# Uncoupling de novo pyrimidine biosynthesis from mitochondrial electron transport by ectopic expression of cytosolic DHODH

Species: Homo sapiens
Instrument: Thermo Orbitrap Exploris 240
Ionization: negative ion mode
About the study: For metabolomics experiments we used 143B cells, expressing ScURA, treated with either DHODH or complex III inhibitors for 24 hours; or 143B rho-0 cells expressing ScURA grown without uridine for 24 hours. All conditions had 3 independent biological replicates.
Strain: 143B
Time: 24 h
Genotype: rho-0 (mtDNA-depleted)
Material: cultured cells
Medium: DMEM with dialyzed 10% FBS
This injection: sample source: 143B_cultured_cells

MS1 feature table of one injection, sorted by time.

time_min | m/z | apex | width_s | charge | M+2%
14.60 | 68.089 | 5.6e5 | 14 | - | -
14.60 | 780.761 | 3.6e5 | 12 | - | -
14.60 | 84.009 | 2.8e5 | 7 | - | -
14.60 | 746.754 | 2.5e5 | 6 | - | -
14.61 | 246.942 | 1.2e6 | 14 | - | -
14.61 | 683.439 | 1.1e6 | 13 | - | -
14.61 | 313.918 | 7.8e5 | 9 | - | -
14.61 | 666.781 | 7.2e5 | 13 | - | -
14.61 | 269.928 | 6.6e5 | 11 | - | -
14.61 | 340.881 | 6.3e5 | 10 | - | -
14.61 | 378.885 | 6.2e5 | 16 | - | -
14.61 | 226.864 | 5.8e5 | 19 | - | -
14.61 | 760.752 | 5.6e5 | 5 | - | -
14.61 | 60.987 | 5.5e5 | 15 | - | -
14.61 | 724.774 | 4.6e5 | 5 | - | -
14.61 | 334.883 | 3.6e5 | 13 | - | -
14.61 | 454.351 | 2.4e5 | 6 | - | -
14.61 | 83.724 | 2.3e5 | 14 | - | -
14.61 | 79.863 | 1.9e5 | 7 | - | -
14.63 | 860.046 | 6.2e5 | 19 | - | -
14.63 | 873.377 | 5.8e5 | 19 | - | -
14.63 | 320.885 | 4.4e5 | 15 | - | -
14.63 | 614.801 | 3.8e5 | 15 | - | -
14.63 | 356.903 | 2.8e5 | 8 | - | -
14.63 | 548.828 | 2.7e5 | 17 | - | -
14.63 | 168.962 | 1.8e5 | 12 | - | -
14.64 | 228.925 | 4.1e5 | 6 | - | -
14.64 | 736.082 | 3.5e5 | 7 | - | -
14.64 | 186.972 | 3.3e5 | 16 | - | -
14.64 | 792.240 | 3.2e5 | 16 | 2 | -
14.66 | 61.000 | 5.5e5 | 5 | - | -
14.66 | 218.921 | 5.2e5 | 23 | - | -
14.66 | 521.822 | 3.1e5 | 7 | - | -
14.66 | 142.982 | 2.4e5 | 21 | - | -
14.66 | 256.927 | 1.8e5 | 7 | - | -
14.67 | 744.742 | 2.6e5 | 10 | - | -
14.67 | 213.150 | 1.4e5 | 11 | - | -
14.69 | 567.801 | 5.9e5 | 6 | - | -
14.69 | 106.041 | 5.6e5 | 8 | - | -
14.69 | 83.025 | 3.9e5 | 6 | - | -
14.69 | 832.712 | 2.1e5 | 6 | - | -
14.71 | 726.748 | 5.9e5 | 7 | - | -
14.72 | 375.868 | 1.1e6 | 7 | - | -
14.72 | 562.799 | 7.0e5 | 7 | - | -
14.72 | 746.744 | 5.4e5 | 5 | - | -
14.72 | 693.762 | 5.4e5 | 7 | - | -
14.72 | 640.780 | 5.0e5 | 7 | - | -
14.72 | 779.730 | 3.3e5 | 6 | - | -
14.72 | 799.726 | 3.0e5 | 7 | - | -
14.72 | 587.797 | 2.5e5 | 7 | - | -
14.72 | 94.990 | 2.1e5 | 7 | - | -
14.72 | 417.844 | 1.9e5 | 7 | - | -
14.74 | 840.699 | 6.3e5 | 7 | - | -
14.74 | 673.766 | 6.0e5 | 6 | - | -
14.74 | 734.735 | 4.7e5 | 6 | - | -
14.74 | 461.837 | 3.8e5 | 11 | - | -
14.74 | 701.748 | 3.1e5 | 7 | - | -
14.74 | 787.717 | 2.9e5 | 3 | - | -
14.74 | 418.839 | 2.8e5 | 10 | - | -
14.74 | 575.789 | 2.5e5 | 4 | - | -
14.74 | 288.896 | 2.0e5 | 10 | - | -
14.75 | 522.806 | 1.1e6 | 8 | - | -
14.75 | 628.770 | 9.3e5 | 7 | - | -
14.75 | 620.783 | 5.8e5 | 7 | - | -
14.75 | 681.752 | 4.7e5 | 4 | - | -
14.75 | 328.888 | 4.0e5 | 10 | - | -
14.75 | 487.818 | 2.1e5 | 6 | - | -
14.75 | 454.832 | 1.6e5 | 4 | - | -
14.77 | 284.898 | 4.4e5 | 12 | - | -
14.77 | 636.757 | 3.8e5 | 5 | - | -
14.77 | 856.673 | 3.5e5 | 6 | - | -
14.78 | 538.780 | 6.5e5 | 7 | - | -
14.78 | 363.859 | 6.5e5 | 5 | - | -
14.78 | 644.744 | 5.6e5 | 6 | - | -
14.78 | 383.855 | 3.6e5 | 9 | - | -
14.78 | 578.772 | 2.8e5 | 8 | - | -
14.78 | 750.709 | 2.6e5 | 8 | - | -
14.78 | 705.713 | 2.3e5 | 4 | - | -
14.78 | 184.961 | 2.0e5 | 22 | - | -
14.78 | 446.823 | 1.7e5 | 5 | - | -
14.80 | 472.808 | 7.8e5 | 7 | - | -
14.80 | 206.911 | 5.1e5 | 12 | - | -
14.80 | 424.828 | 4.3e5 | 6 | - | -
14.80 | 371.846 | 3.3e5 | 5 | - | -
14.80 | 603.771 | 2.8e5 | 5 | - | -
14.80 | 380.851 | 2.3e5 | 6 | - | -
14.80 | 162.948 | 2.1e5 | 22 | - | -
14.80 | 340.858 | 2.1e5 | 8 | - | -
14.80 | 766.682 | 1.8e5 | 6 | - | -
14.80 | 591.762 | 1.7e5 | 4 | - | -
14.80 | 611.758 | 1.7e5 | 4 | - | -
14.80 | 157.087 | 1.7e5 | 7 | - | -
14.81 | 180.932 | 3.6e5 | 11 | - | -
14.81 | 660.718 | 3.5e5 | 6 | - | -
14.81 | 328.850 | 3.4e5 | 8 | - | -
14.81 | 782.656 | 2.4e5 | 5 | - | -
14.81 | 434.813 | 2.3e5 | 7 | - | -
14.81 | 516.798 | 2.3e5 | 6 | - | -
14.81 | 184.930 | 2.1e5 | 7 | - | -
14.81 | 283.259 | 1.5e5 | 7 | - | -
14.81 | 260.884 | 1.4e5 | 6 | - | -
14.83 | 118.958 | 5.6e5 | 17 | - | -
14.83 | 440.802 | 4.1e5 | 7 | - | -
14.83 | 554.754 | 3.9e5 | 8 | - | -
14.83 | 368.842 | 2.4e5 | 6 | - | -
14.83 | 140.940 | 2.4e5 | 15 | - | -
14.83 | 594.747 | 2.1e5 | 5 | - | -
14.83 | 141.974 | 1.8e5 | 16 | - | -
14.83 | 485.798 | 1.8e5 | 5 | - | -
14.85 | 194.907 | 4.5e5 | 4 | - | -
14.85 | 488.782 | 4.4e5 | 8 | - | -
14.85 | 234.895 | 4.0e5 | 25 | - | -
14.85 | 570.728 | 3.5e5 | 18 | - | -
14.85 | 676.692 | 3.1e5 | 6 | - | -
14.85 | 610.720 | 2.2e5 | 7 | - | -
14.85 | 304.870 | 2.0e5 | 13 | - | -
14.86 | 156.952 | 1.2e6 | 11 | - | -
14.86 | 382.817 | 1.1e6 | 11 | - | -
14.86 | 448.789 | 1.1e6 | 18 | - | -
14.86 | 156.946 | 5.9e5 | 13 | - | -
14.86 | 222.924 | 3.7e5 | 9 | - | -
14.86 | 548.746 | 3.1e5 | 16 | - | -
14.86 | 532.772 | 2.4e5 | 7 | - | -
14.86 | 281.249 | 2.3e5 | 13 | - | -
14.86 | 692.666 | 2.2e5 | 9 | - | -
14.86 | 297.244 | 2.1e5 | 66 | - | -
14.86 | 344.861 | 1.8e5 | 7 | - | -
14.86 | 490.780 | 1.6e5 | 5 | - | -
14.86 | 158.950 | 1.2e5 | 8 | - | -
14.86 | 199.134 | 1.0e5 | 8 | - | -
14.88 | 222.885 | 8.4e5 | 11 | - | -
14.88 | 262.878 | 5.8e5 | 8 | - | -
14.88 | 252.905 | 3.0e5 | 20 | - | -
14.88 | 379.833 | 2.2e5 | 7 | - | -
14.88 | 478.771 | 1.9e5 | 22 | - | -
14.88 | 426.807 | 1.8e5 | 6 | - | -
14.89 | 194.908 | 5.0e5 | 8 | - | -
14.89 | 97.984 | 3.2e5 | 16 | - | -
14.89 | 586.702 | 3.1e5 | 15 | - | -
14.89 | 564.720 | 2.8e5 | 17 | - | -
14.89 | 290.861 | 2.5e5 | 18 | - | -
14.91 | 198.905 | 9.3e5 | 12 | - | -
14.91 | 154.915 | 8.9e5 | 11 | - | -
14.91 | 464.763 | 8.7e5 | 14 | - | -
14.91 | 398.791 | 6.5e5 | 14 | - | -
14.91 | 278.852 | 4.3e5 | 8 | - | -
14.91 | 504.756 | 3.7e5 | 17 | - | -
14.91 | 216.916 | 3.3e5 | 8 | - | -
14.91 | 708.640 | 2.1e5 | 9 | - | -
14.92 | 212.913 | 1.2e6 | 19 | - | -
14.92 | 238.859 | 4.4e5 | 11 | - | -
14.92 | 320.844 | 3.6e5 | 16 | - | -
14.92 | 344.823 | 2.8e5 | 15 | - | -
14.92 | 74.968 | 2.4e5 | 23 | - | -
14.92 | 588.700 | 2.0e5 | 9 | - | -
14.92 | 602.676 | 2.0e5 | 11 | - | -
14.92 | 143.071 | 1.7e5 | 16 | - | -
14.92 | 200.903 | 1.6e5 | 8 | - | -
14.92 | 686.658 | 1.3e5 | 6 | - | -
14.92 | 322.842 | 8.6e4 | 8 | - | -
14.94 | 358.799 | 8.1e5 | 11 | - | -
14.94 | 384.815 | 3.1e5 | 15 | - | -
14.94 | 466.761 | 2.8e5 | 11 | - | -
14.94 | 360.797 | 2.2e5 | 10 | - | -
14.94 | 128.997 | 1.0e5 | 9 | - | -
14.96 | 60.991 | 8.0e5 | 11 | - | -
14.96 | 480.737 | 4.7e5 | 13 | - | -
14.96 | 292.828 | 3.7e5 | 10 | - | -
14.96 | 400.789 | 2.2e5 | 12 | - | -
14.96 | 442.782 | 1.8e5 | 14 | - | -
14.97 | 250.868 | 3.2e5 | 5 | - | -
14.97 | 420.799 | 2.0e5 | 9 | - | -
14.97 | 496.711 | 1.7e5 | 10 | - | -
14.97 | 600.709 | 1.4e5 | 5 | - | -
14.97 | 458.755 | 1.2e5 | 6 | - | -
14.99 | 414.765 | 3.2e5 | 10 | - | -
14.99 | 520.730 | 2.4e5 | 15 | - | -
14.99 | 224.166 | 2.4e5 | 15 | - | -
14.99 | 185.118 | 2.1e5 | 8 | - | -
14.99 | 336.818 | 2.0e5 | 12 | - | -
14.99 | 68.996 | 1.1e5 | 9 | - | -
15.00 | 482.735 | 1.8e5 | 11 | - | -
15.00 | 214.911 | 1.7e5 | 11 | - | -
15.00 | 356.832 | 1.4e5 | 8 | - | -
15.02 | 226.864 | 3.8e5 | 9 | - | -
15.02 | 61.004 | 2.0e5 | 20 | - | -
15.02 | 239.140 | 1.6e5 | 8 | - | -
15.02 | 93.001 | 9.2e4 | 11 | - | -
15.03 | 85.030 | 2.0e5 | 9 | - | -
15.03 | 536.738 | 1.0e5 | 8 | - | -
15.05 | 412.799 | 2.0e5 | 13 | - | -
15.05 | 166.994 | 1.3e5 | 11 | - | -
15.07 | 156.946 | 7.9e5 | 10 | - | -
15.07 | 199.134 | 1.2e5 | 8 | - | -
15.08 | 532.772 | 1.6e5 | 8 | - | -
15.10 | 462.797 | 2.6e5 | 20 | - | -
15.10 | 440.802 | 2.2e5 | 9 | - | -
15.10 | 281.161 | 2.1e5 | 60 | - | -
15.10 | 356.832 | 1.6e5 | 7 | - | -
15.10 | 157.087 | 1.5e5 | 19 | - | -
15.10 | 594.746 | 1.2e5 | 9 | - | -
15.10 | 690.699 | 1.2e5 | 9 | - | -
15.11 | 425.811 | 1.6e5 | 8 | - | -
15.11 | 450.787 | 1.4e5 | 9 | - | -
15.11 | 610.720 | 1.2e5 | 8 | - | -
15.13 | 538.780 | 2.8e5 | 15 | - | -
15.13 | 535.740 | 2.8e5 | 7 | - | -
15.13 | 519.766 | 2.3e5 | 9 | - | -
15.13 | 478.793 | 1.5e5 | 7 | - | -
15.13 | 246.904 | 1.1e5 | 9 | - | -
15.14 | 396.825 | 2.2e5 | 14 | - | -
15.14 | 568.761 | 2.2e5 | 23 | - | -
15.14 | 450.810 | 2.0e5 | 12 | - | -
15.16 | 432.815 | 7.2e5 | 11 | - | -
15.16 | 424.829 | 3.8e5 | 10 | - | -
15.16 | 502.789 | 2.3e5 | 11 | - | -
15.16 | 644.744 | 1.8e5 | 14 | - | -
15.18 | 86.975 | 6.6e5 | 16 | - | -
15.18 | 176.961 | 1.6e5 | 17 | - | -
15.18 | 430.993 | 1.3e5 | 8 | - | -
15.18 | 165.041 | 1.2e5 | 11 | - | -
15.19 | 310.878 | 7.7e5 | 23 | - | -
15.19 | 87.045 | 2.1e5 | 36 | - | -
15.19 | 458.797 | 1.8e5 | 9 | - | -
15.19 | 131.071 | 1.7e5 | 15 | - | -
15.19 | 143.071 | 1.5e5 | 9 | - | -
15.19 | 96.009 | 1.3e5 | 7 | - | -
15.21 | 590.743 | 2.7e5 | 8 | - | -
15.21 | 417.824 | 2.1e5 | 9 | - | -
15.21 | 193.108 | 1.2e5 | 9 | - | -
15.22 | 416.841 | 9.0e5 | 19 | - | -
15.22 | 442.823 | 3.4e5 | 11 | - | -
15.22 | 503.793 | 3.2e5 | 6 | - | -
15.22 | 472.808 | 3.1e5 | 8 | - | -
15.24 | 415.822 | 1.8e5 | 7 | - | -
15.24 | 383.855 | 1.7e5 | 11 | - | -
15.24 | 283.259 | 1.6e5 | 11 | - | -
15.24 | 239.140 | 1.4e5 | 13 | - | -
15.24 | 94.993 | 1.1e5 | 4 | - | -
15.26 | 350.869 | 6.8e5 | 21 | - | -
15.26 | 446.823 | 4.4e5 | 20 | - | -
15.26 | 552.787 | 3.7e5 | 14 | - | -
15.26 | 407.836 | 2.8e5 | 10 | - | -
15.26 | 373.867 | 2.4e5 | 15 | - | -
15.26 | 396.844 | 2.4e5 | 7 | - | -
15.26 | 446.845 | 2.4e5 | 5 | - | -
15.26 | 468.805 | 2.3e5 | 18 | - | -
15.26 | 213.150 | 1.8e5 | 9 | - | -
15.26 | 128.997 | 1.8e5 | 12 | - | -
15.26 | 426.849 | 1.7e5 | 14 | - | -
15.26 | 479.831 | 1.6e5 | 13 | - | -
15.26 | 61.005 | 1.4e5 | 8 | - | -
15.26 | 171.066 | 1.2e5 | 8 | - | -
15.27 | 162.960 | 1.0e6 | 17 | - | -
15.27 | 61.000 | 4.8e5 | 12 | - | -
15.27 | 355.872 | 2.7e5 | 18 | - | -
15.27 | 427.832 | 2.5e5 | 11 | - | -
15.27 | 480.814 | 2.0e5 | 11 | - | -
15.27 | 269.249 | 1.2e5 | 9 | - | -
15.27 | 281.249 | 1.0e5 | 6 | - | -
15.29 | 400.867 | 6.7e5 | 19 | - | -
15.29 | 521.787 | 3.2e5 | 5 | - | -
15.29 | 409.837 | 3.0e5 | 13 | - | -
15.29 | 408.854 | 3.0e5 | 13 | - | -
15.29 | 506.832 | 2.7e5 | 9 | - | -
15.29 | 522.806 | 2.6e5 | 16 | - | -
15.29 | 454.832 | 2.5e5 | 18 | - | -
15.29 | 375.868 | 2.3e5 | 11 | - | -
15.29 | 389.841 | 1.6e5 | 9 | - | -
15.29 | 89.043 | 1.2e5 | 15 | - | -
15.29 | 646.764 | 9.5e4 | 8 | - | -
15.30 | 188.939 | 5.1e5 | 21 | - | -
15.30 | 401.850 | 4.0e5 | 13 | - | -
15.30 | 206.950 | 3.5e5 | 14 | - | -
15.30 | 312.914 | 3.3e5 | 16 | - | -
15.30 | 381.854 | 3.3e5 | 18 | - | -
15.30 | 363.859 | 2.5e5 | 17 | - | -
15.30 | 320.886 | 2.3e5 | 7 | - | -
15.30 | 84.009 | 1.9e5 | 40 | - | -
15.30 | 340.881 | 1.8e5 | 16 | - | -
15.30 | 199.000 | 1.4e5 | 12 | - | -
15.30 | 74.993 | 1.0e5 | 9 | - | -
15.32 | 294.904 | 5.4e5 | 16 | - | -
15.32 | 109.041 | 4.6e5 | 8 | - | -
15.32 | 456.834 | 4.1e5 | 18 | - | -
15.32 | 434.836 | 3.9e5 | 14 | - | -
15.32 | 113.036 | 1.8e5 | 10 | - | -
15.32 | 86.025 | 1.8e5 | 13 | - | -
15.32 | 393.863 | 1.5e5 | 15 | - | -
15.33 | 342.895 | 3.6e5 | 19 | - | -
15.33 | 574.769 | 3.5e5 | 11 | - | -
15.33 | 268.924 | 3.2e5 | 23 | - | -
15.33 | 513.800 | 2.5e5 | 12 | - | -
15.33 | 488.801 | 2.4e5 | 19 | - | -
15.33 | 478.841 | 2.1e5 | 8 | - | -
15.33 | 680.734 | 1.9e5 | 10 | - | -
15.33 | 541.783 | 1.6e5 | 18 | - | -
15.33 | 536.779 | 1.5e5 | 6 | - | -
15.33 | 435.819 | 1.4e5 | 9 | - | -
15.33 | 601.770 | 1.2e5 | 9 | - | -
15.35 | 460.818 | 3.3e5 | 17 | - | -
15.35 | 399.848 | 2.1e5 | 12 | - | -
15.35 | 358.869 | 1.8e5 | 5 | - | -
15.35 | 592.763 | 1.4e5 | 8 | - | -
15.37 | 430.849 | 4.8e5 | 17 | - | -
15.37 | 440.860 | 2.7e5 | 23 | - | -
15.37 | 558.795 | 1.4e5 | 9 | - | -
15.38 | 334.896 | 9.4e5 | 16 | - | -
15.38 | 364.877 | 5.4e5 | 20 | - | -
15.38 | 117.019 | 2.4e5 | 29 | - | -
15.38 | 566.795 | 1.6e5 | 15 | - | -
15.38 | 157.087 | 1.3e5 | 7 | - | -
15.40 | 162.960 | 8.0e5 | 13 | - | -
15.40 | 226.864 | 3.6e5 | 14 | - | -
15.40 | 199.134 | 1.5e5 | 16 | - | -
15.40 | 404.869 | 1.1e5 | 12 | - | -
15.41 | 470.841 | 3.4e5 | 18 | - | -
15.41 | 536.813 | 3.1e5 | 20 | - | -
15.41 | 472.827 | 1.9e5 | 8 | - | -
15.41 | 235.121 | 1.1e5 | 9 | - | -
15.43 | 298.906 | 2.7e5 | 11 | - | -
15.43 | 143.071 | 1.9e5 | 19 | - | -
15.43 | 194.906 | 1.8e5 | 17 | - | -
15.43 | 89.043 | 1.4e5 | 7 | - | -
15.44 | 258.913 | 8.8e5 | 39 | - | -
15.44 | 380.851 | 3.7e5 | 34 | - | -
15.44 | 486.815 | 3.4e5 | 23 | - | -
15.44 | 324.885 | 3.1e5 | 17 | - | -
15.44 | 374.850 | 1.7e5 | 12 | - | -
15.44 | 538.780 | 1.6e5 | 7 | - | -
15.46 | 218.921 | 3.3e5 | 56 | - | -
15.46 | 533.796 | 1.9e5 | 15 | - | -
15.46 | 102.064 | 1.7e5 | 9 | - | -
15.46 | 592.830 | 1.1e5 | 8 | - | -
15.47 | 146.025 | 1.1e5 | 8 | - | -
15.49 | 582.769 | 1.8e5 | 26 | - | -
15.51 | 78.959 | 3.7e5 | 47 | - | -
15.51 | 281.249 | 2.8e5 | 11 | - | -
15.51 | 220.887 | 1.7e5 | 19 | - | -
15.51 | 468.804 | 1.4e5 | 8 | - | -
15.52 | 476.792 | 1.6e5 | 15 | - | -
15.52 | 102.056 | 1.4e5 | 39 | - | -
15.54 | 83.025 | 1.3e6 | 4 | - | -
15.54 | 109.041 | 9.3e5 | 6 | - | -
15.54 | 106.041 | 8.5e5 | 4 | - | -
15.54 | 98.025 | 3.3e5 | 23 | - | -
15.54 | 478.841 | 2.3e5 | 11 | - | -
15.55 | 236.931 | 8.6e5 | 49 | - | -
15.55 | 274.887 | 4.9e5 | 23 | - | -
15.55 | 224.166 | 2.0e5 | 8 | - | -
15.55 | 560.787 | 1.4e5 | 10 | - | -
15.55 | 358.869 | 1.4e5 | 8 | - | -
15.57 | 438.848 | 3.3e5 | 37 | - | -
15.57 | 340.858 | 2.9e5 | 33 | - | -
15.57 | 234.936 | 1.8e5 | 7 | - | -
15.57 | 82.030 | 1.5e5 | 12 | - | -
15.57 | 462.797 | 1.5e5 | 9 | - | -
15.59 | 129.056 | 2.5e5 | 51 | - | -
15.60 | 494.815 | 1.9e5 | 40 | - | -
15.60 | 143.108 | 1.6e5 | 7 | - | -
15.62 | 96.009 | 1.2e5 | 5 | - | -
15.63 | 185.155 | 1.4e5 | 13 | - | -
15.65 | 115.076 | 1.5e5 | 6 | - | -
15.66 | 454.822 | 2.8e5 | 38 | - | -
15.66 | 283.259 | 1.6e5 | 24 | - | -
15.66 | 356.832 | 1.3e5 | 7 | - | -
15.68 | 237.134 | 2.2e5 | 103 | - | -
15.69 | 105.056 | 9.0e4 | 5 | - | -
15.71 | 78.959 | 3.7e5 | 8 | - | -
15.71 | 128.997 | 1.4e5 | 15 | - | -
15.71 | 314.880 | 1.3e5 | 21 | - | -
15.73 | 156.946 | 1.1e6 | 37 | - | -
15.73 | 87.009 | 2.9e5 | 56 | - | -
15.74 | 410.858 | 3.8e5 | 25 | - | -
15.74 | 234.895 | 2.9e5 | 15 | - | -
15.76 | 252.905 | 2.5e5 | 33 | - | -
15.76 | 636.794 | 1.8e5 | 16 | - | -
15.77 | 226.864 | 3.4e5 | 9 | - | -
15.77 | 430.993 | 1.2e5 | 15 | - | -
15.79 | 416.866 | 5.7e5 | 43 | - | -
15.79 | 432.840 | 3.8e5 | 22 | - | -
15.79 | 269.249 | 1.5e5 | 27 | - | -
15.80 | 165.041 | 2.4e5 | 10 | - | -
15.80 | 652.768 | 2.3e5 | 26 | - | -
15.82 | 212.913 | 5.1e5 | 29 | - | -
15.82 | 630.786 | 2.8e5 | 15 | - | -
15.82 | 424.853 | 1.6e5 | 22 | - | -
15.82 | 340.858 | 1.4e5 | 8 | - | -
15.87 | 116.929 | 1.7e5 | 9 | - | -
15.87 | 71.014 | 1.5e5 | 16 | - | -
15.88 | 61.000 | 6.7e5 | 6 | - | -
15.88 | 60.987 | 4.5e5 | 7 | - | -
15.93 | 78.959 | 3.6e5 | 8 | - | -
15.93 | 388.876 | 2.8e5 | 13 | - | -
15.93 | 608.805 | 2.3e5 | 25 | - | -
15.93 | 143.071 | 1.6e5 | 14 | - | -
15.93 | 283.259 | 1.3e5 | 6 | - | -
15.94 | 394.884 | 8.0e5 | 68 | - | -
15.94 | 96.970 | 5.4e5 | 42 | - | -
15.96 | 101.024 | 3.2e5 | 66 | - | -
